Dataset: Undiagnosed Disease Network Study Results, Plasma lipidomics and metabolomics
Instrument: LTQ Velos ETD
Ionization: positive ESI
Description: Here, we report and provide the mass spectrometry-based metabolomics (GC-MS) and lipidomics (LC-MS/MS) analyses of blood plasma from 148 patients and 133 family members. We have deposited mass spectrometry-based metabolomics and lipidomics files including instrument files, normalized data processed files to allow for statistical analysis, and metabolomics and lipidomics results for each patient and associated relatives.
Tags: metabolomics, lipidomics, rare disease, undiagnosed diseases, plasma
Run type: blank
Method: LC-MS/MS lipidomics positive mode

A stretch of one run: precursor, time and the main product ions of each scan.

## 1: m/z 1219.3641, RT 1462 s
281.0062(25) 340.9557(54) 354.9834(100) 356.0259(32) 370.9263(57) 372.1562(36) 429.1196(62) 445.0912(43) 503.1339(31) 593.7405(24)

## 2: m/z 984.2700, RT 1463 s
149.0446(82) 221.0843(100) 281.0509(85) 282.0515(51) 283.0481(57) 341.0172(60) 342.0182(50) 343.0146(68) 355.0693(46) 357.0678(67)

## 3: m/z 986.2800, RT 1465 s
281.0564(52) 282.0547(51) 283.0331(100) 430.0738(46) 431.0604(93) 432.0554(77) 433.0444(68) 505.0757(57) 506.0690(55) 507.0640(70)

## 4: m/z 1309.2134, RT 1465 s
1026.8157(5) 1100.0319(5) 1100.9288(21) 1114.8141(10) 1188.0271(12) 1188.9705(63) 1202.7395(7) 1276.8619(100) 1292.8431(46)

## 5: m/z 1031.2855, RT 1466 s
429.1582(23) 541.5074(25) 923.9545(35) 971.7673(33) 989.6176(24) 995.9010(29) 999.6883(100) 1014.8206(72) 1016.4092(28) 1028.4542(28)

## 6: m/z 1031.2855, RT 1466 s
267.3127(35) 343.0854(37) 872.2861(24) 878.7952(32) 968.5948(56) 973.5770(62) 986.9240(30) 1001.1265(35) 1013.1131(100) 1013.8245(27)

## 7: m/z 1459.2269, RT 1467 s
1026.7618(28) 1146.8044(30) 1248.9608(35) 1322.9661(75) 1336.8398(100) 1371.7811(29) 1411.1448(46) 1425.2993(59) 1426.9825(90) 1443.1530(43)

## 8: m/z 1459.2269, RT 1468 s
1174.0629(6) 1233.9968(10) 1247.9244(30) 1262.0265(24) 1321.8932(20) 1335.8595(100) 1336.6849(6) 1351.8817(18) 1409.9575(16) 1423.9850(50)

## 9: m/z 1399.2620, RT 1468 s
1100.8282(9) 1174.8674(11) 1187.9475(6) 1189.0099(26) 1262.8927(23) 1275.8535(16) 1276.8981(100) 1292.8934(31) 1351.1606(19) 1364.9893(21)

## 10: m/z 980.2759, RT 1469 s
149.0446(52) 207.0320(27) 221.0840(89) 225.0426(38) 281.0507(100) 299.0610(53) 341.0173(100) 355.0693(79) 359.0281(45) 415.0358(44)

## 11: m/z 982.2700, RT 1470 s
147.0654(35) 149.0446(57) 221.0841(100) 225.0420(32) 281.0505(82) 299.0605(43) 341.0172(79) 343.0158(31) 355.0694(58) 359.0291(34)

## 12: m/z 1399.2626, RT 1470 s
1099.8953(10) 1113.9502(8) 1173.8541(12) 1187.9631(24) 1262.0317(17) 1274.9336(14) 1275.9580(100) 1291.9979(26) 1350.0159(23) 1364.1868(16)

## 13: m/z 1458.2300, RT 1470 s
1232.8907(9) 1246.8796(36) 1261.0846(14) 1320.8314(20) 1334.9392(100) 1350.8993(21) 1408.9805(20) 1422.5508(14) 1423.1837(27) 1424.9750(10)

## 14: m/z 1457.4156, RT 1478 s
355.0270(29) 357.1117(20) 429.0472(30) 1246.9307(18) 1320.9225(22) 1334.9365(100) 1350.7069(28) 1408.0590(20) 1409.1230(87) 1423.0123(52)

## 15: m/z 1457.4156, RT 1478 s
340.9738(13) 341.9576(16) 355.1250(40) 371.0769(17) 429.0325(45) 502.9449(44) 816.2134(13) 1294.9634(11) 1408.1029(100) 1422.2477(34)

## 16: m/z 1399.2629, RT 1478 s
1100.4537(10) 1114.9580(9) 1189.0444(28) 1262.9814(12) 1276.8552(100) 1292.3678(7) 1293.1017(20) 1351.2042(19) 1364.4717(10) 1365.1958(15)

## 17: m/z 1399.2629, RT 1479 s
1099.9612(15) 1174.0157(8) 1187.1598(11) 1187.9711(27) 1262.0798(14) 1275.1731(19) 1276.0280(100) 1292.0286(28) 1350.1246(24) 1364.1846(15)

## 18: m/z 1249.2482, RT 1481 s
966.8822(7) 1040.9833(11) 1055.1270(8) 1128.1177(5) 1129.0046(36) 1143.1373(11) 1201.0939(6) 1216.9476(100) 1233.0367(17)

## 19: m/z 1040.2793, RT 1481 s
147.0652(36) 149.0446(56) 221.0841(94) 225.0427(40) 281.0508(100) 299.0610(45) 341.0174(68) 355.0694(96) 356.0694(52) 359.0282(36)

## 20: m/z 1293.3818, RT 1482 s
281.0125(55) 341.1024(71) 355.0124(100) 356.1062(49) 371.1143(88) 372.1779(42) 428.9814(68) 430.0036(42) 445.1234(87) 519.5092(28)

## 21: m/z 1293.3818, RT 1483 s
281.0115(38) 340.9495(36) 354.9696(100) 356.0612(42) 371.0902(60) 429.0448(50) 430.0230(39) 445.0736(62) 503.1030(32) 1188.9919(28)

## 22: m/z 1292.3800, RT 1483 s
267.0158(11) 281.0443(27) 325.0130(31) 340.9489(41) 354.9922(100) 371.0595(75) 429.0508(63) 444.9802(90) 502.9470(33) 519.1365(19)

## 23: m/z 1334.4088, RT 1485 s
869.5189(10) 996.7493(11) 1158.8810(21) 1172.9526(37) 1246.4144(9) 1247.0605(100) 1250.9448(17) 1277.4767(14) 1303.2916(9) 1317.7911(23)

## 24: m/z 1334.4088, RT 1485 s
590.1628(44) 1005.4275(41) 1008.0299(91) 1252.6304(43) 1274.9164(51) 1276.0106(37) 1278.6262(51) 1307.4640(55) 1316.2533(100) 1316.9321(53)

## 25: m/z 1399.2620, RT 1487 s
1101.0635(11) 1174.9734(7) 1187.9910(6) 1189.0109(34) 1275.7404(21) 1276.9379(100) 1292.0947(10) 1293.0150(23) 1351.0410(13) 1364.9546(25)

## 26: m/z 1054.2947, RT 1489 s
147.0654(36) 149.0448(61) 221.0842(95) 225.0427(43) 281.0509(100) 299.0616(47) 341.0175(74) 355.0695(89) 356.0702(52) 359.0282(35)

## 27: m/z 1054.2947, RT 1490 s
147.0655(27) 149.0447(48) 221.0841(91) 225.0426(38) 281.0509(96) 299.0612(47) 341.0175(67) 355.0693(100) 359.0282(36) 415.0361(32)

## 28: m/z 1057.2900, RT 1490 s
149.0446(67) 221.0841(100) 225.0424(46) 281.0508(77) 282.0520(46) 299.0610(42) 341.0168(54) 355.0692(72) 356.0700(51) 357.0670(46)

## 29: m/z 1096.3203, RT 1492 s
414.9106(53) 943.6052(95) 1052.0914(38) 1066.5322(54) 1070.5743(62) 1073.2274(41) 1079.8593(100) 1086.5963(52) 1092.5970(41) 1093.5720(67)

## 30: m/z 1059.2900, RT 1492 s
149.0447(73) 221.0841(100) 223.0807(45) 281.0508(69) 282.0515(48) 283.0482(59) 343.0154(49) 355.0693(53) 356.0701(53) 357.0672(70)

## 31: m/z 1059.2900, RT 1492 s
280.9583(42) 282.9506(39) 354.9509(60) 355.9743(70) 356.9609(100) 357.9702(53) 430.9982(42) 432.0078(32) 505.0053(34) 505.9905(35)

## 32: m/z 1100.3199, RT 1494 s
267.0026(19) 280.9926(19) 341.1053(32) 355.1432(100) 429.1493(39) 1022.5948(10) 1040.6892(20) 1056.6689(19) 1074.5795(19) 1081.8894(16)

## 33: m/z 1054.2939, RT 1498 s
147.0657(29) 149.0448(58) 221.0843(94) 225.0426(44) 281.0509(86) 282.0514(34) 299.0612(42) 341.0172(67) 355.0697(100) 356.0710(48)

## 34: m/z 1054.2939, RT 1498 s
147.0655(26) 149.0447(45) 221.0841(85) 225.0427(38) 281.0509(85) 299.0610(42) 341.0174(63) 355.0692(100) 359.0284(30) 415.0363(36)

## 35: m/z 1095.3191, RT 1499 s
292.2852(53) 503.2631(53) 792.4174(39) 979.7005(78) 981.3391(100) 1052.7164(30) 1054.5549(45) 1076.7568(75) 1078.8016(31) 1079.9301(72)

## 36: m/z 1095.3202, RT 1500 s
653.7869(16) 742.8206(15) 1049.0170(18) 1049.9313(17) 1055.7725(16) 1075.7566(47) 1078.4462(100) 1079.1602(18) 1080.0588(14) 1083.5006(25)

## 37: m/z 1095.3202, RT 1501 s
817.8212(19) 869.4678(35) 963.7184(18) 1035.4072(38) 1050.5730(30) 1060.7275(43) 1074.6714(29) 1076.2225(49) 1077.5608(100) 1079.9893(21)

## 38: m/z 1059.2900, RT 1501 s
149.0450(86) 221.0845(100) 225.0432(52) 281.0508(88) 282.0506(55) 283.0483(80) 343.0156(58) 355.0693(66) 356.0705(62) 357.0677(84)

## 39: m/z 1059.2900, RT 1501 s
281.0291(41) 283.0043(40) 355.0245(60) 356.0351(94) 357.0357(100) 358.0057(72) 359.0555(37) 431.0116(36) 505.1807(28) 506.0621(40)

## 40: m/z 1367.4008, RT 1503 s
340.9738(60) 341.9863(25) 354.9911(100) 356.0693(46) 371.0874(58) 372.0940(30) 428.9381(72) 430.0613(47) 445.0032(49) 504.0541(23)

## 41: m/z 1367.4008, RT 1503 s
281.1380(18) 325.0542(27) 341.0385(45) 341.9478(21) 355.0128(100) 356.0643(28) 371.1626(55) 429.0746(30) 445.1105(44) 503.0807(23)

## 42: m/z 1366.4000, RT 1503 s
281.0098(22) 325.0486(18) 326.9745(10) 340.9916(77) 355.0815(84) 371.0337(57) 429.1118(100) 445.0074(57) 503.1581(36) 519.1299(10)

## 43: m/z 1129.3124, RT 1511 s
147.0656(33) 149.0448(64) 221.0843(100) 225.0429(52) 281.0511(86) 299.0616(40) 341.0177(75) 355.0697(76) 356.0705(35) 359.0287(35)

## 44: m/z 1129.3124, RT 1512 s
149.0447(57) 221.0842(100) 225.0427(46) 281.0509(79) 299.0612(38) 341.0175(74) 342.0181(29) 355.0695(72) 356.0698(36) 359.0283(37)

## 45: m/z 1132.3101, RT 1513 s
149.0446(73) 221.0840(100) 225.0423(52) 281.0507(80) 299.0605(43) 341.0168(63) 343.0154(50) 355.0695(65) 356.0699(44) 357.0676(58)

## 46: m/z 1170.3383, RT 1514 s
1111.6927(29) 1141.2057(38) 1152.7983(100) 1156.5320(21)

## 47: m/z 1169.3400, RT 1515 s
872.9324(45) 894.4420(31) 1049.9015(16) 1132.6503(28) 1134.7178(48) 1145.6346(34) 1151.0248(100) 1154.4781(67) 1162.4500(36) 1164.3568(41)

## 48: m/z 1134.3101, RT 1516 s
355.0352(54) 356.0409(59) 357.0344(100) 358.0333(53) 359.0276(39) 429.0441(37) 430.0707(53) 431.0558(93) 432.0304(55) 433.0385(57)

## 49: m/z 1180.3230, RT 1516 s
928.4486(38) 1095.7876(30) 1116.9806(35) 1123.0521(42) 1143.4531(44) 1145.5192(49) 1159.3173(30) 1162.8607(52) 1163.7672(51) 1172.7844(100)

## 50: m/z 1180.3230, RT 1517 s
433.0070(43) 992.3555(97) 1118.5010(45) 1121.9875(38) 1135.6567(78) 1147.4480(100) 1162.0636(69) 1162.9584(67) 1164.6482(77) 1165.2894(50)

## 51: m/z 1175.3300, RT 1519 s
269.9396(87) 280.8129(67) 355.0258(61) 429.0693(54) 743.0420(63) 1087.0216(46) 1126.6904(75) 1128.2894(71) 1132.7946(84) 1144.3485(100)

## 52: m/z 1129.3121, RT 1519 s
149.0446(67) 207.0318(30) 221.0841(100) 225.0426(53) 281.0508(81) 299.0608(42) 341.0173(83) 355.0691(75) 356.0707(35) 359.0277(43)

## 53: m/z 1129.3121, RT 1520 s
149.0444(68) 221.0839(100) 225.0426(47) 281.0506(97) 285.0091(35) 299.0605(48) 341.0172(74) 355.0691(87) 356.0701(42) 359.0275(36)

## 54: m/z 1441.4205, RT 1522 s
341.0863(50) 341.9774(39) 354.9064(72) 356.0667(65) 372.1270(32) 429.0419(67) 431.3115(32) 445.0232(100) 1353.8184(35) 1354.6803(37)

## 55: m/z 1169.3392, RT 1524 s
581.0889(16) 898.6931(30) 1123.4443(26) 1127.4227(24) 1132.2206(14) 1146.3152(18) 1152.6482(42) 1155.2821(100) 1156.6558(28) 1161.2100(47)

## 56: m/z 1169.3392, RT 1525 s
983.0965(29) 1053.3047(17) 1059.4347(17) 1131.8427(45) 1132.8805(14) 1148.6910(12) 1150.7277(87) 1151.7141(100) 1159.4181(18) 1165.2212(46)

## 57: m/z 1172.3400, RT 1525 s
565.6908(52) 1111.7294(46) 1117.8051(33) 1119.8866(35) 1121.5479(29) 1131.1289(44) 1134.6785(87) 1150.5604(51) 1154.7606(100) 1158.3475(39)

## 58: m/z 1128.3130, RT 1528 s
149.0448(53) 207.0322(28) 221.0842(100) 225.0427(42) 281.0507(84) 299.0612(46) 341.0174(73) 342.0175(28) 355.0697(82) 359.0289(30)

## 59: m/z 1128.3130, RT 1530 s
149.0447(62) 221.0842(100) 225.0427(50) 266.9990(31) 281.0510(88) 299.0610(51) 341.0175(89) 355.0696(99) 359.0280(47) 415.0362(33)

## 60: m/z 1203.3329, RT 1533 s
147.0655(32) 149.0446(68) 207.0317(36) 221.0841(100) 225.0423(56) 281.0509(94) 285.0097(33) 299.0609(54) 341.0170(68) 355.0686(69)

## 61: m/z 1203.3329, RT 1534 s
147.0653(32) 149.0446(60) 207.0320(32) 221.0839(100) 225.0424(57) 281.0505(95) 299.0612(45) 341.0177(76) 355.0691(65) 359.0274(45)

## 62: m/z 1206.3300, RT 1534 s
147.0653(39) 149.0445(71) 221.0840(100) 225.0425(54) 281.0507(74) 283.0480(38) 341.0174(68) 343.0150(38) 355.0694(45) 357.0678(36)

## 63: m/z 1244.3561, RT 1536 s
557.3995(53) 1192.7598(25) 1193.6443(25) 1199.5205(26) 1209.7128(9) 1215.3612(39) 1225.3678(22) 1225.9733(100)

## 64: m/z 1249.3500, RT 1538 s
280.9212(23) 355.1641(68) 356.4062(24) 429.1851(100) 743.8173(27) 1068.2473(24) 1207.2169(34) 1216.3845(25) 1230.7235(46) 1231.7585(49)

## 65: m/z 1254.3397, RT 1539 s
284.0929(30) 430.0641(31) 1193.9448(38) 1206.7633(47) 1209.2673(100) 1209.9662(21) 1234.6185(33) 1235.7557(61) 1236.9202(19) 1238.8885(33)

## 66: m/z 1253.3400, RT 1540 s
1144.5225(22) 1168.5530(21) 1195.4459(31) 1206.4769(21) 1208.7567(48) 1210.7765(20) 1214.6787(22) 1217.7871(34) 1234.9502(100) 1235.7472(72)

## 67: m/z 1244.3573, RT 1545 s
1182.4447(38) 1185.6388(17) 1201.4175(81) 1203.5054(31) 1207.8158(31) 1208.4508(27) 1210.8275(23) 1221.5045(17) 1226.8015(100) 1227.9861(27)

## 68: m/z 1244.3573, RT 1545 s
1139.0388(5) 1195.6962(10) 1201.5569(17) 1205.4753(12) 1208.3281(23) 1212.7743(6) 1214.4904(17) 1225.7352(100) 1226.9626(27) 1236.6050(12)

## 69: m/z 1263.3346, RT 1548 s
281.0088(70) 282.0488(23) 325.0341(27) 341.0936(55) 354.9411(100) 356.1484(48) 428.9925(81) 430.0384(38) 503.0450(40) 505.0996(26)

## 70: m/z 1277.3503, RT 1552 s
147.0654(37) 149.0448(76) 207.0331(34) 221.0842(100) 225.0427(67) 266.9987(39) 281.0511(98) 299.0612(53) 341.0175(76) 355.0693(68)

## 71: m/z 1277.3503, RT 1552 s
147.0653(34) 149.0447(67) 221.0841(100) 225.0426(59) 266.9989(37) 281.0509(93) 299.0613(51) 341.0178(73) 355.0693(69) 359.0282(39)

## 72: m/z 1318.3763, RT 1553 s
467.3104(49) 1261.1559(77) 1265.4105(57) 1272.2249(51) 1282.7428(27) 1287.3962(30) 1290.9929(30) 1300.9528(100) 1306.4022(29) 1309.0472(31)

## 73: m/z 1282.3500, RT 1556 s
343.1278(50) 355.0752(67) 356.0576(58) 357.0580(90) 358.1273(58) 429.1034(36) 430.0364(61) 431.0638(100) 432.0856(61) 505.0688(43)

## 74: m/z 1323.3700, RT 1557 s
326.9995(45) 429.0441(25) 1232.4260(34) 1263.2756(100) 1265.4156(51) 1269.8003(17) 1273.2178(17) 1296.2902(31) 1304.8129(45) 1305.4778(43)

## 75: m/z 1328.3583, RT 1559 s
598.0250(60) 908.5748(100) 1228.5537(61) 1240.5793(75) 1271.7333(48) 1282.8376(59) 1286.5958(42) 1310.7897(61) 1312.2781(69) 1313.2214(31)

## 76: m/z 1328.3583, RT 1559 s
357.0046(36) 1212.5151(40) 1239.6788(95) 1268.0687(100) 1274.1062(75) 1279.3799(51) 1299.8018(40) 1309.6887(39) 1310.9391(66) 1321.2047(52)

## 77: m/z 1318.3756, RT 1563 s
1169.6021(23) 1256.4387(52) 1260.4656(32) 1261.8829(25) 1264.6420(44) 1266.3995(35) 1279.9158(28) 1282.2119(24) 1300.7892(37) 1302.2950(100)

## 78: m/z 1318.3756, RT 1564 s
1157.6323(38) 1260.8282(32) 1267.6833(58) 1273.7125(34) 1284.3940(61) 1295.4122(98) 1300.4436(75) 1301.0867(100) 1304.2235(40) 1314.3912(46)

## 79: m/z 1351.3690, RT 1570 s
147.0659(30) 149.0448(52) 207.0326(38) 221.0842(100) 225.0428(48) 281.0509(90) 299.0616(30) 341.0180(63) 355.0695(57) 359.0277(27)

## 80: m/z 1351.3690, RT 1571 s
147.0654(33) 149.0448(73) 207.0324(32) 221.0840(95) 225.0430(62) 281.0507(100) 299.0612(48) 341.0173(78) 355.0693(73) 359.0295(39)

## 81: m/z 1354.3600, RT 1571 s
149.0448(74) 221.0844(100) 222.0842(29) 225.0426(49) 266.9990(29) 281.0512(84) 282.0509(33) 299.0609(33) 341.0173(47) 355.0680(44)

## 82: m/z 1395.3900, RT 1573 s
1304.9686(26) 1335.1783(36) 1357.7073(100) 1358.7343(13) 1363.2417(23) 1377.2607(45)

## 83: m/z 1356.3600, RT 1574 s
149.0434(73) 221.0846(100) 225.0429(82) 281.0516(96) 283.0486(87) 341.0127(52) 343.0146(60) 356.0697(69) 357.0692(52) 745.7779(49)

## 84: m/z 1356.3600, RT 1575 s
342.0671(44) 355.1154(76) 356.1234(83) 357.1505(83) 359.1431(42) 429.1711(61) 430.0892(98) 431.0840(100) 432.0968(69) 505.0965(51)

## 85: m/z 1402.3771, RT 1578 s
344.0927(32) 1271.5884(39) 1284.9215(31) 1309.1044(40) 1345.3129(100) 1350.3972(45) 1357.9757(44) 1372.4041(31) 1385.1401(52) 1386.0442(84)

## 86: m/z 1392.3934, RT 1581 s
1277.9613(98) 1316.8584(100) 1319.4923(49) 1331.7272(61) 1351.2180(80) 1364.8840(42) 1372.3335(85) 1374.9427(68) 1375.8779(52) 1377.6375(52)

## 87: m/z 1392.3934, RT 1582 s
1246.9928(48) 1297.2533(32) 1325.4435(27) 1339.0448(49) 1340.3737(42) 1364.2930(27) 1372.0510(61) 1373.7416(100) 1376.1066(51) 1379.7798(27)

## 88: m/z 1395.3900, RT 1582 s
1158.6448(15) 1279.7361(15) 1306.9718(16) 1329.9854(18) 1334.9651(36) 1343.3157(30) 1359.4581(27) 1371.3170(19) 1376.8494(100) 1380.8940(23)

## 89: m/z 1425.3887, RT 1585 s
147.0655(34) 149.0448(65) 207.0324(33) 221.0842(99) 225.0429(64) 266.9988(34) 281.0510(100) 299.0618(42) 341.0175(67) 355.0691(55)

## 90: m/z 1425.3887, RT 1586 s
147.0654(36) 149.0447(61) 207.0319(40) 221.0841(100) 225.0426(58) 281.0508(100) 299.0612(51) 341.0175(78) 355.0691(54) 359.0281(35)

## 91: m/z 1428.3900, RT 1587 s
147.0653(39) 149.0448(56) 207.0317(37) 221.0840(100) 225.0423(49) 281.0513(76) 282.0512(34) 299.0615(46) 341.0179(57) 355.0699(38)

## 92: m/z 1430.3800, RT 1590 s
147.0663(47) 149.0451(100) 207.0318(55) 221.0835(79) 222.0849(49) 225.0430(53) 281.0500(95) 299.0619(54) 343.0139(47) 357.0672(41)

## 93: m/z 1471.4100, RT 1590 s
1063.1738(16) 1413.1477(38) 1414.2037(81) 1420.8152(19) 1426.9280(34) 1428.9824(82) 1431.5441(16) 1452.7983(69) 1453.4844(21) 1461.9579(100)

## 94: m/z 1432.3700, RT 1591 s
343.0958(41) 355.0966(35) 356.1194(37) 357.1420(59) 359.0684(36) 431.1981(100) 432.1445(39) 507.1812(36)

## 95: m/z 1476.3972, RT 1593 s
1167.6963(79) 1410.7704(43) 1414.5278(47) 1416.8617(63) 1431.2688(38) 1439.7969(100) 1450.1407(69) 1451.5308(47) 1458.7050(50) 1460.1780(99)

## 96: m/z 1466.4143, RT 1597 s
956.8422(90) 1393.8763(54) 1404.8679(32) 1408.5181(34) 1412.9154(37) 1422.0236(53) 1425.0563(26) 1427.7263(34) 1449.0620(45) 1450.1403(100)

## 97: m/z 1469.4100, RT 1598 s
1378.8667(15) 1381.0142(19) 1407.8856(20) 1415.5029(24) 1416.2184(11) 1423.4581(28) 1448.6172(72) 1451.2004(100) 1451.8854(22)

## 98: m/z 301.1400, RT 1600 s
175.0053(19) 215.1159(51) 227.1327(45) 241.1092(100) 241.9199(25) 244.1991(10)

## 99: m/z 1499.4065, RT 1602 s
325.0649(33) 326.9508(20) 341.0273(17) 355.0057(68) 356.0576(23) 429.1824(100) 430.1360(35) 431.1121(17) 503.1122(41) 504.0873(18)

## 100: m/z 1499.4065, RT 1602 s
324.9782(37) 326.9245(20) 340.9492(60) 354.9401(78) 356.0623(40) 429.0944(100) 430.0275(44) 503.0875(34) 504.0029(27) 798.4979(15)

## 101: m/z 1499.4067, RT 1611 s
324.9457(23) 341.1220(20) 355.0572(59) 428.9574(100) 430.2274(18) 503.0391(32) 577.0920(40) 1440.2786(18) 1480.9095(24) 1481.9009(33)

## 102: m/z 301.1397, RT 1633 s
159.0232(75) 171.0733(24) 200.1615(21) 219.0049(73) 240.3055(99) 240.9548(18) 245.1096(100) 273.2030(50) 283.2317(58) 284.9143(19)

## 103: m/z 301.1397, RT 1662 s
124.0351(37) 222.9419(26) 224.0680(23) 240.2270(100) 258.9215(30) 265.3315(13)

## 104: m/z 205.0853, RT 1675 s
104.1250(17) 105.1369(13) 135.1777(5) 148.9409(100) 163.9141(8)

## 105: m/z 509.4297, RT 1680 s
154.0583(25) 356.1853(100) 357.1721(6) 449.3164(6) 478.4052(25) 479.3430(4) 491.4112(5)

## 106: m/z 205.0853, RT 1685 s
104.0704(54) 105.0727(25) 108.1159(14) 123.0844(15) 205.0861(100)

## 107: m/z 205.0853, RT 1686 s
104.0714(28) 105.1278(12) 148.9452(100) 159.1841(4) 163.9701(11) 188.0605(8)

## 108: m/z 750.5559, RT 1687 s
607.3793(11) 662.8712(7) 663.4763(100) 732.4770(16) 733.5988(6)

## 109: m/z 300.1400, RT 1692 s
177.0066(36) 201.2147(33) 216.0022(20) 226.1353(44) 232.1185(9) 240.8061(11) 258.1771(91) 282.1944(100) 283.2690(29)

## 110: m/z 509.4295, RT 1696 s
154.0645(21) 356.1752(100) 357.2042(9) 449.3716(5) 478.3143(24) 479.2547(6) 491.4478(4)

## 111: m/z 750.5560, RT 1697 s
607.4388(16) 663.3876(100) 690.4241(6) 705.1940(5) 731.6517(10) 732.5507(12)

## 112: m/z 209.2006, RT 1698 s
100.1382(11) 139.0295(31) 148.9654(100) 152.1849(8) 153.1100(7) 166.9451(46) 182.1268(46) 190.9793(72)

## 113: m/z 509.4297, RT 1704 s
154.0647(31) 356.1669(100) 357.2621(10) 449.3412(6) 478.3937(30)

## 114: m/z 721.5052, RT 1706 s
397.2563(58) 594.3948(32) 595.3906(100) 636.4468(74) 661.5533(52) 664.4427(30) 677.1011(24) 702.6817(82) 703.6512(37) 704.5961(25)

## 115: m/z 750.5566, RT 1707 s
607.4821(13) 663.4144(100) 690.5977(5) 692.4592(6) 732.5777(9) 733.5814(9) 750.5662(25)

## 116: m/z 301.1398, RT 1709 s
126.0682(9) 151.0833(6) 189.0389(8) 198.1002(5) 212.2675(6) 225.2161(6) 240.2163(10) 245.0511(28) 283.1779(28) 301.1441(100)

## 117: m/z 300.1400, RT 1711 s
84.9527(9) 109.0052(7) 200.1836(10) 240.1728(23) 254.2109(13) 258.1895(12) 283.2725(100)

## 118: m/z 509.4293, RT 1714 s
154.0693(29) 356.2482(100) 357.3564(11) 478.3221(31) 479.3464(7) 491.4535(6)
